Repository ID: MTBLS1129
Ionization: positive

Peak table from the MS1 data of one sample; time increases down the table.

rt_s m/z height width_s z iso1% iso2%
126 302.194 3.7e3 2 - - -
127 258.064 2.7e4 2 - - -
127 242.100 2.6e4 2 - - -
127 299.090 7.8e3 2 - - -
127 181.071 7.4e3 2 - - -
127 276.075 7.3e3 2 - - -
127 317.100 4.8e3 1 - - -
127 863.330 4.2e3 8 1 40 -
127 138.542 8.9e3 2 - - -
127 209.127 8.8e3 2 - - -
127 129.537 8.1e3 2 - - -
127 236.070 7.1e3 3 - - -
127 280.157 6.6e3 2 - - -
127 170.080 4.1e3 2 - - -
128 262.130 8.4e3 1 - - -
128 312.129 2.8e4 2 1 13 -
128 252.071 1.2e4 2 - - -
128 218.974 4.8e3 4 - - -
128 129.979 4.2e3 23 - - -
129 128.019 1.4e4 201 - - -
129 481.189 2.6e4 2 1 15 -
129 201.123 1.0e4 2 1 10 -
129 440.155 4.5e3 7 - - -
130 169.045 4.5e3 149 - - -
130 330.164 1.4e4 3 1 16 -
130 255.942 1.1e4 3 - - -
130 118.122 6.6e3 20 1 9 -
130 232.154 1.1e4 2 - - -
130 272.933 6.7e3 3 - - -
131 209.128 3.0e4 2 1 11 -
131 160.987 1.4e4 25 - - -
131 272.936 6.5e3 6 - - -
131 154.990 6.3e3 85 - - -
131 243.133 3.7e3 3 - - -
131 255.945 1.2e4 5 - - -
131 302.121 7.3e3 2 - - -
131 406.232 4.1e3 2 - - -
131 147.035 3.7e3 24 - - -
131 218.151 7.1e3 13 - - -
131 371.224 4.3e3 2 - - -
